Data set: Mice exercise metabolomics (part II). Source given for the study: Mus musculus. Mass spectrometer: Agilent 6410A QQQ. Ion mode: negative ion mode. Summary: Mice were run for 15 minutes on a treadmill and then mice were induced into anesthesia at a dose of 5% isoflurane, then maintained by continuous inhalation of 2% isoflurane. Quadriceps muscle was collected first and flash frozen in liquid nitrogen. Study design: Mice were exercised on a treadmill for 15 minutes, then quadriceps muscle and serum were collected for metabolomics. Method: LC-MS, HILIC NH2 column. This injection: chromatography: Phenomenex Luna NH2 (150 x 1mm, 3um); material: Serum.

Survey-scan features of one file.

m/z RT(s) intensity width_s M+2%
136.896 978 1.2e3 24 -
325.024 978 1.2e3 8 -
208.073 978 7.5e2 7 -
188.986 979 2.0e3 13 -
214.918 979 1.3e3 24 -
198.959 979 9.1e2 29 -
273.889 979 6.9e2 8 -
162.844 981 1.9e3 8 -
157.127 981 1.8e3 35 -
259.926 981 7.5e2 8 -
250.987 981 6.7e2 5 -
880.021 982 8.8e2 60 -
327.016 983 8.3e2 9 -
444.242 983 6.8e2 12 -
196.905 984 1.3e3 21 -
143.108 984 1.1e3 6 -
433.294 984 1.0e3 6 -
129.093 984 8.1e2 6 -
259.921 984 7.7e2 15 -
211.934 985 1.2e3 22 -
461.272 985 8.0e2 14 -
290.914 985 7.5e2 10 -
164.840 985 6.7e2 38 -
208.072 986 7.3e2 10 -
396.867 987 1.4e3 97 -
195.907 987 1.0e3 8 -
268.905 987 1.0e3 37 -
257.820 988 1.7e3 6 -
259.818 988 6.8e2 12 -
249.040 989 1.8e3 12 -
138.983 989 1.2e3 8 -
116.933 989 7.3e2 19 -
257.824 990 1.6e3 24 -
219.847 990 1.3e3 27 -
433.297 990 1.2e3 114 -
259.820 990 7.7e2 17 -
96.963 990 7.5e2 7 -
488.285 990 6.8e2 20 -
274.886 991 1.0e3 10 -
337.906 991 6.7e2 7 -
348.917 992 1.8e3 10 -
143.113 992 1.2e3 11 -
219.851 992 1.2e3 11 -
350.864 992 6.5e2 16 -
290.946 993 2.0e3 9 -
297.827 993 1.7e3 17 -
444.907 993 1.6e3 9 -
333.802 993 6.7e2 22 -
365.933 994 1.6e3 9 -
299.822 994 1.6e3 28 -
88.991 994 7.6e2 12 -
138.979 994 7.6e2 9 -
193.059 994 7.4e2 23 -
503.278 995 1.4e3 66 -
192.964 995 1.1e3 10 -
197.962 995 8.8e2 10 -
212.937 995 7.6e2 12 -
340.931 995 6.8e2 7 -
129.096 995 6.6e2 7 -
155.950 995 6.5e2 12 -
176.049 996 1.2e3 20 -
268.906 996 1.1e3 12 -
257.928 996 1.1e3 19 -
297.823 997 1.9e3 8 -
310.905 997 1.7e3 15 -
352.860 997 7.2e2 29 -
115.079 998 1.1e3 29 -
221.845 998 8.3e2 32 -
171.139 999 1.0e3 8 -
261.059 999 9.8e2 26 -
335.904 999 7.6e2 30 -
188.061 999 7.6e2 10 -
209.064 999 7.4e2 10 -
505.276 999 7.1e2 37 -
170.835 999 6.5e2 14 -
157.125 1000 1.8e3 5 -
335.797 1000 6.8e2 9 -
250.981 1000 6.6e2 19 -
332.920 1001 7.6e2 11 -
208.075 1001 7.4e2 9 -
339.038 1001 7.3e2 11 -
461.279 1002 9.4e2 8 -
136.939 1010 1.6e3 8 -
487.286 1011 2.0e3 47 -
261.061 1011 1.3e3 10 -
503.280 1012 1.2e3 30 -
327.025 1012 6.6e2 12 -
290.912 1013 1.1e3 9 -
170.836 1013 7.2e2 10 -
352.858 1013 6.5e2 10 -
174.958 1014 1.2e3 10 -
159.848 1014 8.1e2 10 -
195.037 1014 7.7e2 25 -
221.846 1014 7.0e2 8 -
257.928 1015 1.0e3 22 -
164.839 1015 8.9e2 54 -
172.836 1015 7.0e2 13 -
257.822 1016 1.6e3 10 -
208.073 1016 9.6e2 11 -
444.246 1016 6.6e2 25 -
